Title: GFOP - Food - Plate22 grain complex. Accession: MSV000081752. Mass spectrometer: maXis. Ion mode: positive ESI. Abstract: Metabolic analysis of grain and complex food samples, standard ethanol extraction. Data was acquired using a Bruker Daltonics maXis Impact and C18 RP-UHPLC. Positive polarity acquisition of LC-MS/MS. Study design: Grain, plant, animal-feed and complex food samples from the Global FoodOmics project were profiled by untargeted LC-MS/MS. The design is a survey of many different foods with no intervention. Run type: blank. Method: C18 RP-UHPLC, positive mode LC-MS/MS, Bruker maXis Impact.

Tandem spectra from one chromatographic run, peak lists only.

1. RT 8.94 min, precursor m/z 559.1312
{"peakList": {"559.1315": 100, "357.0661": 13, "356.0752": 7, "301.0600": 7, "299.0654": 7, "287.0048": 6, "225.0598": 12, "225.0446": 8, "224.0647": 7, "223.0648": 8}}

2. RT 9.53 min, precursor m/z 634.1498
{"peakList": {"634.1528": 100, "373.1006": 6, "358.0676": 7, "357.0695": 18, "356.0734": 8, "301.0618": 10, "300.0603": 6, "225.0634": 8, "223.0670": 11}}

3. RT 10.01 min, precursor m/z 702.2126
{"peakList": {"429.0914": 27, "371.1005": 28, "359.0284": 56, "357.0659": 24, "356.0682": 33, "355.0695": 100, "299.0627": 71, "285.0092": 24, "225.0458": 22, "223.0630": 42}}

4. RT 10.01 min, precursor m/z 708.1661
{"peakList": {"708.1691": 100, "431.0926": 6, "361.0271": 6, "358.0657": 12, "357.0677": 12, "356.0702": 9, "348.3652": 6, "300.0563": 5, "223.0644": 5, "73.0469": 6}}

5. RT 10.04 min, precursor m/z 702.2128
{"peakList": {"603.5296": 25, "429.0925": 25, "371.1019": 25, "359.0273": 56, "357.0699": 27, "356.0699": 40, "355.0696": 100, "299.0628": 64, "285.0118": 32, "223.0632": 41}}

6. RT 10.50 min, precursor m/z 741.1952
{"peakList": {"360.0275": 22, "359.0288": 44, "300.0640": 28, "299.0620": 100, "281.0551": 19, "239.0949": 36, "225.0436": 24, "184.0731": 15, "167.0553": 33, "149.0457": 32}}

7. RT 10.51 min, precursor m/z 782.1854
{"peakList": {"782.1848": 38, "688.6403": 5, "687.6236": 7, "358.0693": 5, "357.0641": 9, "356.0692": 6, "355.0720": 8, "301.0601": 6, "299.0565": 6, "184.0733": 100}}

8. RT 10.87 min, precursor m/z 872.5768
{"peakList": {"872.5773": 100, "870.7267": 7, "869.7183": 10, "707.4601": 6, "617.5139": 5, "615.4991": 5, "591.4969": 5, "577.5262": 5, "575.5082": 12, "99.0810": 5}}

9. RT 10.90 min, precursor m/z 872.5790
{"peakList": {"872.5751": 100, "870.7191": 8, "869.7144": 11, "649.4099": 6, "615.5002": 8, "591.4956": 10, "577.5023": 8, "575.5027": 17, "533.3271": 7, "99.0789": 5}}

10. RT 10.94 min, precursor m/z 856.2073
{"peakList": {"856.2075": 100, "853.7271": 16, "373.0981": 18, "361.0256": 30, "359.0280": 22, "358.0650": 18, "357.0656": 46, "356.0702": 39, "355.0680": 46, "299.0620": 25}}

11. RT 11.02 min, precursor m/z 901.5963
{"peakList": {"901.5994": 100, "899.6061": 4, "898.7493": 5, "897.7539": 3, "765.4978": 3, "649.4142": 5, "617.5198": 4, "603.5329": 6, "601.5186": 4, "475.2922": 4}}

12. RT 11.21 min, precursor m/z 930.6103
{"peakList": {"930.6156": 100, "823.5414": 5, "707.4554": 4, "649.4116": 6, "602.5208": 5, "601.5196": 4, "591.3692": 6, "577.5157": 8, "575.5036": 10, "533.3331": 4}}

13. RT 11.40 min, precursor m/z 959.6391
{"peakList": {"959.6398": 100, "957.6782": 5, "900.7014": 4, "899.7144": 6, "765.5153": 3, "707.4538": 5, "649.4144": 6, "592.3783": 3, "533.3340": 6, "475.2909": 6}}

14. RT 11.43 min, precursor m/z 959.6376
{"peakList": {"959.6417": 100, "900.7232": 7, "899.7153": 7, "707.4500": 4, "649.4067": 6, "591.3644": 6, "476.2825": 4, "417.2420": 4, "319.2141": 5, "229.1426": 6}}

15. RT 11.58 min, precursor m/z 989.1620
{"peakList": {"989.1625": 100, "986.6786": 4, "939.6367": 3, "707.4501": 6, "533.3376": 5, "99.0825": 5}}

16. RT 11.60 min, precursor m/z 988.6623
{"peakList": {"988.6583": 100, "986.6869": 4, "986.1853": 6, "765.5073": 4, "707.4652": 9, "591.3762": 4, "475.2893": 4, "200.1245": 4, "157.1218": 5}}

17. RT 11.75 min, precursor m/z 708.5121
{"peakList": {"665.4581": 9, "664.4569": 48, "663.4531": 99, "608.3943": 42, "607.3893": 100, "552.3342": 32, "551.3294": 73, "496.2733": 24, "495.2690": 72, "439.2070": 12}}

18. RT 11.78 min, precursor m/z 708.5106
{"peakList": {"664.4559": 36, "663.4525": 63, "609.3973": 7, "608.3923": 40, "607.3903": 78, "552.3311": 35, "551.3292": 100, "496.2706": 22, "495.2672": 67, "439.2032": 13}}

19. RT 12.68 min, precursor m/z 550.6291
{"peakList": {"550.6304": 100, "549.3390": 4}}
